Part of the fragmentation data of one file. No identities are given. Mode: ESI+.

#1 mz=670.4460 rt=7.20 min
101.061 = 21.4
101.063 = 13.5
102.068 = 21.9
102.069 = 81.5
115.077 = 10.8
124.082 = 38.9
129.092 = 11.9
129.094 = 11.9
131.073 = 12.2
131.089 = 11.3
131.091 = 13.4
133.087 = 75.0
133.089 = 100.0
147.103 = 12.5
173.119 = 9.8
177.115 = 13.8
177.117 = 17.4
197.129 = 9.9
217.144 = 10.5
226.152 = 10.0
264.171 = 10.3
287.699 = 13.0
328.226 = 10.5
373.255 = 11.8
377.923 = 12.7
398.265 = 15.2
405.068 = 10.7
417.767 = 10.0
438.291 = 10.4
445.799 = 10.2
448.797 = 11.4
477.314 = 17.6
480.322 = 10.2
654.422 = 10.0
666.189 = 17.1
670.446 = 27.7

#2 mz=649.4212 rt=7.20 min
101.060 = 31.3
102.069 = 67.8
103.076 = 26.1
117.095 = 22.6
127.078 = 23.6
129.092 = 41.1
131.091 = 28.2
133.083 = 23.3
133.085 = 23.9
133.087 = 100.0
133.089 = 95.5
146.095 = 27.1
153.107 = 19.0
177.113 = 26.7
177.115 = 29.8
177.117 = 18.6
268.851 = 18.3
287.192 = 19.0
287.696 = 31.0
322.880 = 17.9
350.233 = 18.4
359.239 = 19.1
364.747 = 18.2
373.252 = 28.2
383.761 = 27.6
386.263 = 24.9
399.240 = 22.1
421.957 = 33.5
458.792 = 23.9
460.554 = 19.0
485.827 = 18.4
549.360 = 19.4
643.676 = 26.0
643.929 = 38.6
645.157 = 24.9
649.426 = 22.2

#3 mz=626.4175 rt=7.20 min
102.068 = 28.8
102.069 = 44.6
103.076 = 15.1
103.078 = 12.5
109.076 = 34.9
109.078 = 47.5
117.091 = 12.7
124.082 = 24.1
129.094 = 16.5
131.091 = 17.0
133.085 = 14.8
133.087 = 100.0
133.089 = 69.5
133.091 = 13.2
133.092 = 14.8
134.093 = 13.7
147.102 = 14.8
147.103 = 26.5
160.111 = 13.9
173.116 = 19.7
177.113 = 15.6
177.115 = 55.0
177.117 = 23.1
293.198 = 15.5
310.209 = 13.8
318.973 = 15.5
323.721 = 16.5
360.744 = 17.9
360.747 = 14.9
380.255 = 13.4
394.992 = 12.9
395.064 = 16.9
410.871 = 13.0
427.039 = 18.0
541.853 = 12.8
626.422 = 14.7

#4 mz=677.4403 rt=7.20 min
101.060 = 23.2
102.069 = 82.8
116.084 = 42.4
129.092 = 43.8
131.073 = 33.0
133.085 = 13.8
133.087 = 22.2
133.089 = 64.1
133.091 = 29.6
147.105 = 38.4
164.095 = 65.5
190.124 = 61.1
191.132 = 30.1
193.778 = 50.7
218.163 = 42.4
274.186 = 36.9
307.712 = 47.3
309.202 = 100.0
319.216 = 12.8
360.042 = 43.4
397.247 = 19.2
421.175 = 27.1
422.077 = 53.7
423.783 = 41.4
434.880 = 58.6
435.130 = 13.8
468.972 = 62.1
483.201 = 34.0
526.350 = 42.4
554.324 = 10.3
559.365 = 39.9
591.097 = 36.0
595.650 = 12.8
632.166 = 34.0
643.055 = 40.4
673.400 = 36.9

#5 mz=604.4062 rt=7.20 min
101.061 = 22.2
102.065 = 32.1
102.069 = 46.5
102.071 = 16.0
103.076 = 52.3
109.076 = 27.5
109.078 = 20.1
115.077 = 17.8
129.092 = 19.9
131.093 = 17.5
133.085 = 18.9
133.087 = 100.0
133.089 = 21.3
133.091 = 22.6
134.092 = 15.7
153.105 = 18.9
177.115 = 37.6
191.127 = 21.8
264.179 = 26.2
280.865 = 15.7
284.865 = 15.3
293.198 = 17.8
304.877 = 16.2
315.958 = 14.9
338.730 = 16.5
350.975 = 17.5
351.227 = 15.8
363.248 = 16.1
367.753 = 17.3
370.242 = 15.5
378.756 = 15.5
384.907 = 16.4
390.261 = 16.8
395.262 = 19.8
446.297 = 16.2
461.300 = 15.3

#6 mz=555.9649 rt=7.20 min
101.060 = 17.6
102.066 = 20.1
102.069 = 44.6
102.071 = 31.2
103.081 = 16.1
109.076 = 19.8
110.067 = 22.1
124.082 = 17.1
124.084 = 21.3
133.085 = 86.0
133.087 = 44.0
133.089 = 100.0
133.091 = 31.6
134.090 = 18.2
175.116 = 22.5
177.113 = 22.4
177.115 = 69.2
182.121 = 20.6
197.131 = 16.1
204.139 = 18.2
221.142 = 20.1
228.143 = 17.1
230.155 = 26.1
235.159 = 18.0
264.181 = 20.8
268.853 = 19.2
288.200 = 20.3
299.200 = 16.6
306.206 = 16.4
308.206 = 21.4
319.883 = 19.6
336.199 = 19.5
339.888 = 22.1
350.972 = 16.3
353.217 = 17.2
443.287 = 19.3

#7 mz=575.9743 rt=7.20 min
101.061 = 30.5
102.071 = 29.6
103.078 = 29.9
124.084 = 53.5
129.092 = 33.7
131.089 = 23.2
131.091 = 29.6
133.089 = 100.0
134.090 = 30.9
177.113 = 39.7
177.115 = 50.8
177.117 = 34.8
224.826 = 22.6
230.155 = 36.9
242.165 = 25.6
283.200 = 22.6
300.988 = 27.9
301.210 = 23.0
319.801 = 24.9
336.219 = 23.2
338.733 = 22.6
346.943 = 25.4
351.977 = 24.7
357.740 = 24.5
386.005 = 26.6
391.751 = 23.0
394.085 = 23.7
417.767 = 22.6
426.080 = 27.1
433.273 = 23.7
451.963 = 24.1
465.777 = 25.4
475.290 = 26.2
484.115 = 22.6
550.680 = 26.2
566.760 = 26.4

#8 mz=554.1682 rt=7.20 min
101.061 = 28.5
101.063 = 33.3
103.075 = 29.7
113.060 = 27.6
124.080 = 32.8
124.082 = 72.2
129.094 = 51.9
131.089 = 29.0
133.085 = 44.3
133.087 = 80.9
133.089 = 100.0
138.101 = 30.4
153.103 = 38.9
175.116 = 28.8
177.115 = 39.2
177.117 = 33.7
191.132 = 29.7
204.137 = 43.9
211.150 = 28.5
213.137 = 35.4
217.142 = 28.5
226.136 = 35.8
227.151 = 30.4
246.146 = 26.9
259.179 = 29.2
263.170 = 40.8
276.191 = 35.1
286.743 = 27.1
294.203 = 28.3
301.207 = 30.0
304.210 = 28.8
319.227 = 34.0
323.968 = 29.0
325.800 = 29.2
326.177 = 30.2
539.354 = 27.8

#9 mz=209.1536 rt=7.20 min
124.052 = 44.9
124.056 = 41.9
124.070 = 35.9
125.098 = 34.4
127.011 = 40.4
137.065 = 31.3
209.153 = 66.7
209.155 = 48.0
209.157 = 100.0

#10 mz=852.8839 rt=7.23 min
101.063 = 10.8
102.066 = 45.8
102.068 = 33.3
129.094 = 39.2
131.091 = 37.1
133.085 = 28.8
133.087 = 18.3
133.089 = 100.0
135.104 = 29.6
215.214 = 9.6
324.202 = 35.0
361.735 = 30.4
381.251 = 28.8
387.932 = 34.6
389.259 = 26.7
402.265 = 20.4
458.328 = 5.0
618.073 = 34.2
666.434 = 24.2
675.451 = 27.1
832.521 = 12.1

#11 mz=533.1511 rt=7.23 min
100.077 = 26.0
102.068 = 60.4
109.076 = 43.6
109.078 = 70.7
117.055 = 32.2
131.091 = 56.8
131.102 = 34.8
131.109 = 24.5
133.085 = 26.0
133.087 = 67.8
133.089 = 80.6
146.095 = 30.4
153.103 = 56.4
167.121 = 36.6
168.111 = 31.1
171.114 = 38.5
175.118 = 42.8
177.115 = 100.0
177.117 = 49.8
182.126 = 26.7
182.128 = 44.7
191.129 = 25.6
235.159 = 23.1
235.161 = 30.0
248.168 = 26.7
265.168 = 54.6
279.183 = 25.6
284.854 = 28.9
293.198 = 58.3
323.212 = 29.7
363.239 = 30.4
365.215 = 24.2
397.767 = 28.6
411.210 = 37.7
442.283 = 36.3
495.291 = 29.3

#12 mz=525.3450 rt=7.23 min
102.069 = 46.2
103.078 = 55.1
117.095 = 26.9
131.091 = 29.5
131.104 = 36.7
131.107 = 23.6
133.087 = 55.1
133.091 = 44.6
134.088 = 23.3
134.093 = 25.2
138.099 = 37.4
153.103 = 24.6
168.109 = 24.3
168.115 = 30.2
177.115 = 100.0
191.129 = 19.7
219.145 = 27.9
220.154 = 24.6
226.157 = 26.2
230.157 = 29.8
233.159 = 29.2
236.158 = 19.3
242.138 = 28.9
249.180 = 18.7
250.161 = 19.3
252.184 = 25.9
275.158 = 19.0
279.196 = 22.9
293.198 = 36.4
314.877 = 43.6
331.973 = 31.5
382.254 = 36.1
399.259 = 18.7
413.286 = 27.2
473.297 = 37.1
483.312 = 23.9

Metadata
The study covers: Penicillium atramentosum, Vibrio cholerae O1 biovar El Tor
MS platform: timsTOF fleX
Preparation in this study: LC-TIMS-MS/MS and MALDI-TIMS-qTOF imaging on a timsTOF fleX; samples at 1 mg/mL in methanol.
Study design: Raw timsTOF fleX data were converted to open formats (mzML, imzML) with the TIMSCONVERT workflow to preserve ion mobility data. Samples include extracts from Penicillium atramentosum and Vibrio cholerae, alongside a methanol solvent control.
Sample: method: timsTOF fleX
Title: TIMSCONVERT Raw Data LC-TIMS-MS/MS MALDI-TIMS-qTOF-DD MAALDI-TIMS-qTOF-IMS
MassIVE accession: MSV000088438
